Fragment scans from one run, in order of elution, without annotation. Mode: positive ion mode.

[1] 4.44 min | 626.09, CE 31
m/z	221.08	251.43	273.49	291.16	295.66	317.51	320.50	590.88	605.31	614.39
rel. int.	15	21	17	14	17	15	19	22	24	100

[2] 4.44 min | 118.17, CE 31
m/z	72.10
rel. int.	100

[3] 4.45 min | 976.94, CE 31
m/z	900.75	902.32	909.59	919.39	944.84	945.91	947.25	957.63	958.43	959.49
rel. int.	32	40	26	26	32	38	100	40	39	36

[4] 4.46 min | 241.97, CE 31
m/z	225.07
rel. int.	100

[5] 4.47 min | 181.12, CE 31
m/z	132.34	133.13	134.14	135.11	148.99	162.03	163.05
rel. int.	4	62	100	23	32	6	10

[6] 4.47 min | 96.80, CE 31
m/z	55.11	67.31	69.16	79.14	97.16
rel. int.	98	12	100	74	3

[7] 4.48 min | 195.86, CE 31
m/z	105.16	150.43	151.11	152.20	154.04	163.18	163.97	167.10	177.08	178.08
rel. int.	7	7	71	6	7	41	100	6	18	16

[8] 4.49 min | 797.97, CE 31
m/z	542.26	624.34	707.15	708.60	716.65	723.17	748.11	754.12	779.32	784.83
rel. int.	11	12	9	8	6	7	53	100	8	7

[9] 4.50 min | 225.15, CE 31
m/z	119.12	133.16	134.19	161.11	162.17	165.02	174.11	189.05	207.07	208.20
rel. int.	6	100	8	45	4	10	19	6	54	5

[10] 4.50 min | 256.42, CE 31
m/z	199.13	210.03	211.05	213.04	224.16	227.01	237.25	238.17	239.18	256.22
rel. int.	58	42	56	53	51	52	40	96	100	41

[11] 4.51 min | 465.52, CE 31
m/z	251.93	287.25	315.15	418.16	419.28	433.21	437.37	446.20	447.27	448.40
rel. int.	30	65	57	26	28	39	28	100	68	27

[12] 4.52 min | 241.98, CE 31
m/z	225.12
rel. int.	100

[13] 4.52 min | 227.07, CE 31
m/z	133.13	134.15	161.14	162.13	166.12	174.12	175.20	195.12	208.10	209.12
rel. int.	55	62	18	32	8	8	19	11	46	100

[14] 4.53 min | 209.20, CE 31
m/z	133.09	134.11	135.09
rel. int.	10	100	26

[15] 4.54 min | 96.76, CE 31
m/z	55.12	67.07	68.06	69.12	79.09
rel. int.	90	6	13	100	65

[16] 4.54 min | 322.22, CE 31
m/z	142.17	152.11	161.14	193.12	259.18	263.29	276.19	277.22	278.20	305.11
rel. int.	4	10	5	13	22	4	100	18	17	11

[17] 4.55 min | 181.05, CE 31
m/z	133.07	134.12	135.09	148.95	162.02	163.05
rel. int.	63	100	20	20	5	8

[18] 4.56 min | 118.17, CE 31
m/z	72.09
rel. int.	100

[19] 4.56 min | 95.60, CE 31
m/z	67.22	68.22	81.14	83.03	95.23
rel. int.	100	21	5	4	10

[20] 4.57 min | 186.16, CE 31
m/z	110.06	139.08	140.18	141.14	153.13	154.07	157.12	167.10	168.17	169.02
rel. int.	100	16	13	13	15	16	23	95	47	69

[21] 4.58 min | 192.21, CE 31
m/z	119.08	120.07
rel. int.	100	6

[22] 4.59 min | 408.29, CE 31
m/z	173.08	253.17	288.17	306.21	307.20	316.21	334.22	345.25	362.26	363.27
rel. int.	27	8	15	40	7	15	10	8	100	20

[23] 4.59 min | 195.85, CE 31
m/z	149.11	151.16	153.08	154.15	163.14	163.97	167.08	177.04	178.12	179.12
rel. int.	18	71	12	22	63	100	15	34	40	11

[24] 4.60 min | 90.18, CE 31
m/z	58.17	60.21	61.29	62.13	72.07	73.14
rel. int.	6	4	13	32	100	7

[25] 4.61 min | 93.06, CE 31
m/z	61.08	75.07	76.93	93.25
rel. int.	9	100	81	5

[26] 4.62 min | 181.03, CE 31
m/z	132.33	133.17	134.15	135.12	148.99	162.05	163.09
rel. int.	4	63	100	20	49	6	11

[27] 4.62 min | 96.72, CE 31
m/z	55.10	66.88	69.08	79.13	96.43
rel. int.	100	9	94	82	5

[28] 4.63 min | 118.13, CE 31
m/z	72.12
rel. int.	100

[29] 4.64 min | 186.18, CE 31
m/z	110.13	126.12	140.18	149.23	153.12	154.00	157.12	167.08	168.23	169.16
rel. int.	93	14	17	14	16	16	22	100	46	60

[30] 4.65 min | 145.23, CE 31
m/z	85.11	86.21	99.07	101.07	103.18	127.05
rel. int.	100	7	14	8	6	100

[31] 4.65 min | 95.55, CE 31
m/z	63.12	67.22	68.18	95.28
rel. int.	59	100	37	84

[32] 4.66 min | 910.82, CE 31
m/z	571.19	718.63	795.61	873.83	874.51	878.99	881.52	891.55	892.54	902.78
rel. int.	37	41	55	37	56	46	82	100	44	44

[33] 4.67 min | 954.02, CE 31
m/z	840.36	853.11	908.58	917.57	925.85	926.59	934.22	935.47	936.63	943.67
rel. int.	64	66	67	70	56	60	94	79	100	78

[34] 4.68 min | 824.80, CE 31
m/z	358.61	399.48	710.47	780.93	781.83	783.00	805.86	806.54	807.69	824.65
rel. int.	31	34	73	34	28	49	79	100	53	28

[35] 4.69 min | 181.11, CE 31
m/z	133.09	134.11	135.11	149.10	162.05	163.07
rel. int.	59	100	23	28	6	9

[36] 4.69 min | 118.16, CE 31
m/z	72.11
rel. int.	100

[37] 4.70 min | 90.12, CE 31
m/z	61.28	62.06	72.03	73.20
rel. int.	8	34	100	4

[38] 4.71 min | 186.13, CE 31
m/z	110.11	123.15	139.10	140.11	149.12	153.16	156.94	167.12	168.29	169.05
rel. int.	83	24	19	15	16	17	23	99	66	100

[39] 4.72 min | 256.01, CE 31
m/z	239.12
rel. int.	100

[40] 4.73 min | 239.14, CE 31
m/z	133.14	147.12	148.15	175.17	176.27	188.21	221.09
rel. int.	21	100	10	94	12	5	19

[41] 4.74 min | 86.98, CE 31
m/z	55.19	69.15
rel. int.	3	100

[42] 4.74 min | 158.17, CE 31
m/z	57.19	102.11	103.11	116.15	158.18
rel. int.	3	100	5	5	3

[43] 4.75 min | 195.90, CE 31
m/z	137.14	149.18	151.15	154.20	163.20	163.99	167.13	177.08	178.08	179.12
rel. int.	4	5	20	6	27	100	4	14	13	4

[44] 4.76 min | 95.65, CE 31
m/z	63.23	67.17	79.38
rel. int.	32	100	8

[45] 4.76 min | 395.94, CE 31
m/z	153.06	212.00	264.22	264.94	350.20	364.11	365.16	367.16	377.20	378.15
rel. int.	100	18	17	16	26	14	16	13	17	18

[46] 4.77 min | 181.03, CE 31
m/z	132.31	133.16	134.16	135.09	148.94	162.01	163.09
rel. int.	4	62	100	23	23	5	9

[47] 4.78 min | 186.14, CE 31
m/z	110.17	123.13	139.15	149.13	153.04	153.98	156.98	167.08	168.22	169.05
rel. int.	68	19	14	14	18	13	19	100	47	83

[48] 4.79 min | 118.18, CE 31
m/z	72.10
rel. int.	100

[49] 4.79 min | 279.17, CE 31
m/z	201.05	202.07	219.05	279.09
rel. int.	100	11	4	8

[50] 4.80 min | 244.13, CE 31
m/z	225.11	226.19
rel. int.	4	100

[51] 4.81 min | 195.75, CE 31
m/z	135.16	137.09	149.17	151.04	154.15	163.17	164.06	167.17	177.15	178.08
rel. int.	4	5	5	24	8	41	100	6	27	15

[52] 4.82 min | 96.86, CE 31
m/z	55.12	57.30	67.04	69.11	79.18
rel. int.	77	4	11	100	63

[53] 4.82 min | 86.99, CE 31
m/z	55.14	69.09
rel. int.	5	100

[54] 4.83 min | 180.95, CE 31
m/z	133.09	134.11	135.11	149.01	162.10	163.09
rel. int.	62	100	20	10	5	8

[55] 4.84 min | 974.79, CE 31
m/z	761.52	778.40	791.91	830.11	931.91	936.85	941.65	956.63	957.61	959.36
rel. int.	22	25	22	33	30	100	22	54	23	69

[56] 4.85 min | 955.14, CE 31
m/z	867.41	882.99	908.34	913.54	919.00	921.77	925.53	936.47	937.52	941.08
rel. int.	45	34	33	41	30	29	63	100	42	33

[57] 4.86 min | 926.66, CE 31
m/z	679.95	843.61	846.57	899.09	902.35	907.16	907.78	912.90	914.30	917.17
rel. int.	31	20	23	100	43	56	16	39	43	16

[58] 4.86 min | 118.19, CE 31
m/z	72.06
rel. int.	100

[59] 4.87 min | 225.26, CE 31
m/z	83.16	100.08	143.11
rel. int.	4	100	7

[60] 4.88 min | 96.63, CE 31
m/z	55.15	68.48	69.18	79.06
rel. int.	100	7	95	81

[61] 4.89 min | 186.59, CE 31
m/z	57.19	71.15	85.10	123.18	126.27	151.18	154.03	155.10	168.33	169.15
rel. int.	69	100	58	25	9	13	11	13	49	96

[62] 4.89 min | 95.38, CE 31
m/z	63.24	67.05	68.07	68.91	79.16
rel. int.	9	100	28	9	13

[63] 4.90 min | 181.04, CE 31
m/z	132.21	133.11	134.13	135.11	149.11	162.07	163.09
rel. int.	4	57	100	23	17	5	9

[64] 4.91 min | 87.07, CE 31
m/z	55.07	69.15
rel. int.	8	100

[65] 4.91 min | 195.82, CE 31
m/z	135.13	149.05	151.05	154.19	163.12	163.97	167.07	177.10	178.07	179.05
rel. int.	7	9	42	12	61	100	12	20	23	8

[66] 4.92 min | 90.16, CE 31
m/z	57.13	58.16	60.22	61.42	62.02	72.03	73.09
rel. int.	5	3	3	12	27	100	4

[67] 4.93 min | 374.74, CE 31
m/z	328.21	341.97	343.01	359.72	360.85
rel. int.	4	100	15	44	6

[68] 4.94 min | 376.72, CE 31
m/z	209.15	233.11	331.15	343.44	344.08	345.13	358.14	359.22	361.46	362.48
rel. int.	7	10	8	7	58	100	6	31	21	49

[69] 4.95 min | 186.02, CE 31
m/z	110.07	126.18	139.15	140.15	149.19	153.04	157.20	167.09	168.17	169.07
rel. int.	67	12	10	8	10	23	14	100	39	27

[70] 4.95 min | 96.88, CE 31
m/z	55.18	68.35	69.18	79.08
rel. int.	56	5	100	85

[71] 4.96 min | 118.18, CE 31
m/z	72.09
rel. int.	100

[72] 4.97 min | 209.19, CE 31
m/z	194.14	195.13	209.13
rel. int.	100	13	65

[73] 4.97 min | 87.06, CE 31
m/z	55.11	57.24	69.07
rel. int.	17	4	100

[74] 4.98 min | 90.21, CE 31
m/z	58.16	59.08	60.56	61.38	62.00	72.06
rel. int.	6	3	5	7	31	100

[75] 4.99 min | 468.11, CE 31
m/z	393.17	408.13	420.99	435.04	436.01	439.26	449.19	450.32	451.16	458.67
rel. int.	51	43	48	79	60	50	100	76	43	66

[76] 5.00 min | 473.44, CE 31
m/z	328.64	427.23	440.26	441.12	449.22	453.81	454.89	455.85	460.19	463.54
rel. int.	25	33	74	56	25	33	100	40	29	39

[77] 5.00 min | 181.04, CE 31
m/z	132.08	133.15	134.15	135.12	149.04	162.03	163.12
rel. int.	3	61	100	22	7	5	8

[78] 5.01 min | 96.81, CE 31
m/z	55.20	69.18	79.12
rel. int.	75	100	100

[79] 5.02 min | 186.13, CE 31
m/z	110.12	123.06	139.08	149.16	153.07	154.10	157.10	167.08	168.25	169.05
rel. int.	48	12	10	14	22	20	11	100	41	42

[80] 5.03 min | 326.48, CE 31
m/z	184.22	186.21	187.32	250.15	251.17	308.46	309.12	326.37
rel. int.	2	35	4	6	3	1	1	100

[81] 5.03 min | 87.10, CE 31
m/z	55.12	57.11	69.10
rel. int.	62	8	100

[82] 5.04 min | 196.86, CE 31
m/z	124.08	137.13	151.13	154.08	163.95	165.02	167.07	168.06	178.10	179.07
rel. int.	29	24	35	20	47	36	28	64	32	100

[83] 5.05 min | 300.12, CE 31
m/z	199.07	255.18	257.05	267.05	269.09	271.09	281.11	282.48	283.15	300.37
rel. int.	6	6	5	14	5	6	18	32	100	7

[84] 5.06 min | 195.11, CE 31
m/z	163.08	167.06
rel. int.	3	100

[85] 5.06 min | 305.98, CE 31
m/z	145.21	216.37	261.17	271.24	273.17	275.21	278.95	287.16	288.32	289.08
rel. int.	8	7	6	9	9	5	7	12	26	100

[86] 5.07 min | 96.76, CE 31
m/z	55.18	67.09	69.12	79.20	87.12	97.10
rel. int.	79	21	94	100	8	7

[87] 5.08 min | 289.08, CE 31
m/z	118.19	144.11	145.16	242.03	243.12	257.13	261.12	270.22	271.15
rel. int.	13	11	5	5	7	4	3	100	35

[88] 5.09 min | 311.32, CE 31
m/z	254.37	265.35	267.03	278.18	279.16	281.25	283.23	292.24	293.15	311.35
rel. int.	18	12	20	27	37	18	21	35	69	100

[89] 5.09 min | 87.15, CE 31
m/z	55.10	57.17	69.11
rel. int.	100	13	96

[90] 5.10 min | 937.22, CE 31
m/z	630.55	790.20	903.62	905.00	907.80	914.96	917.94	919.06	920.90	935.59
rel. int.	22	24	24	35	100	22	40	80	42	40

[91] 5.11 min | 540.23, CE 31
m/z	449.65	481.36	493.34	494.20	507.37	508.26	509.29	521.30	522.41	523.12
rel. int.	9	13	11	9	19	11	8	33	26	100

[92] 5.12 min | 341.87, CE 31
m/z	325.01
rel. int.	100

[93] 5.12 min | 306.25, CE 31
m/z	144.94	216.72	288.90
rel. int.	8	6	100

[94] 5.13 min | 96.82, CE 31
m/z	55.09	67.26	68.19	69.21	79.10
rel. int.	68	9	4	100	86

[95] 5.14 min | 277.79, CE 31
m/z	201.12	219.18	221.20	231.02	235.16	245.06	246.01	249.07	259.14	260.05
rel. int.	41	26	29	32	65	90	31	31	100	76

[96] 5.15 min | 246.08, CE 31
m/z	199.08	201.15	203.05	213.03	214.20	215.05	216.97	227.05	228.20	229.11
rel. int.	43	26	32	46	34	35	25	59	74	100

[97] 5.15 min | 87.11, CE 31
m/z	55.10	57.20	69.16
rel. int.	100	12	79

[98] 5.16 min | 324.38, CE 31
m/z	100.12	113.21	221.26	244.28	280.36	287.31	288.29	305.34	306.34	307.42
rel. int.	34	11	12	8	8	19	21	30	100	13

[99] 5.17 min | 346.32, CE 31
m/z	287.15	297.12	299.40	310.75	313.12	314.14	315.15	327.07	328.31	329.23
rel. int.	15	33	24	24	25	39	18	28	61	100

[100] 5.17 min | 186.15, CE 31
m/z	110.10	123.13	126.05	139.12	143.13	153.08	154.10	167.08	168.26	169.15
rel. int.	100	26	20	20	15	63	21	97	62	94

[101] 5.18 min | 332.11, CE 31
m/z	297.18
rel. int.	100

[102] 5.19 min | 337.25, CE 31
m/z	252.75	263.20	302.11	304.25	305.10	318.24	319.23	320.03	322.48	337.65
rel. int.	15	100	23	20	85	26	100	31	24	17

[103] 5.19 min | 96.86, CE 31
m/z	55.19	56.17	65.24	67.21	69.19	70.15	79.16	97.16
rel. int.	100	3	4	5	76	5	66	10

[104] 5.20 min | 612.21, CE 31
m/z	355.03	356.09	565.26	579.20	580.21	581.27	593.15	594.46	595.30	599.75
rel. int.	46	71	62	44	33	29	84	100	50	29

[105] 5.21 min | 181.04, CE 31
m/z	116.09	132.18	133.15	134.13	135.11	160.98	162.08	163.08
rel. int.	16	4	65	100	24	3	4	6

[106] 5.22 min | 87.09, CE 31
m/z	55.11	57.18	69.10
rel. int.	100	14	88

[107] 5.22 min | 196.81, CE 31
m/z	137.06	147.18	151.09	152.99	154.06	163.96	165.02	167.02	178.06	179.11
rel. int.	25	21	19	21	26	81	40	39	55	100

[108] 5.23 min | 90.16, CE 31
m/z	58.10	61.28	62.11	72.10	73.12
rel. int.	4	15	32	100	6

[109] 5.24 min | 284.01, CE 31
m/z	237.02	239.11	247.22	249.07	251.10	252.13	264.69	265.33	266.14	267.12
rel. int.	13	13	17	65	45	21	16	100	28	35

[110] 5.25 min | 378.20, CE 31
m/z	144.94	216.69	288.20	288.94	360.33	360.94
rel. int.	29	18	4	38	14	100

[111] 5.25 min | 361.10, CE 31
m/z	269.51	288.96	289.88	298.75	304.17	314.10	329.64	332.31	343.10	361.27
rel. int.	16	19	25	15	16	26	33	46	34	100

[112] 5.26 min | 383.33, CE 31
m/z	135.32	199.42	202.83	245.16	292.23	311.46	327.09	351.40	364.97	383.47
rel. int.	5	8	4	8	7	6	15	11	53	100

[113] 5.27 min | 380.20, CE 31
m/z	145.07	146.01	216.63	217.69	289.11	290.02	361.34	362.00	363.15
rel. int.	11	8	7	9	11	23	18	100	6

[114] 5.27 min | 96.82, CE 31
m/z	54.08	55.20	69.18	79.00
rel. int.	18	49	100	48

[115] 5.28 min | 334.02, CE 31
m/z	287.06	288.04	289.10	299.14	301.09	302.21	303.06	315.23	316.27	317.18
rel. int.	48	53	35	100	73	31	49	52	41	37

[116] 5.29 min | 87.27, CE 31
m/z	55.09	57.15	69.11
rel. int.	100	10	65

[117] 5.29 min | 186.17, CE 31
m/z	110.05	123.21	139.09	140.18	153.07	154.11	157.10	167.11	168.17	168.97
rel. int.	100	15	21	16	53	14	15	82	35	83

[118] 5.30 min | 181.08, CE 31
m/z	116.07	132.33	133.15	134.15	135.14	160.99	162.01	163.10
rel. int.	6	5	59	100	25	3	4	7

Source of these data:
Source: Rattus norvegicus
Instrument: Thermo Q Exactive Orbitrap
Run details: method: positive mode, reversed phase C18-PFP; material: brain tissue; chromatography: Reversed phase; ACE Excel 2 C18-PFP (100 x 2.1mm, 2um)
Dataset: Cocaine administration and withdrawal
Accession: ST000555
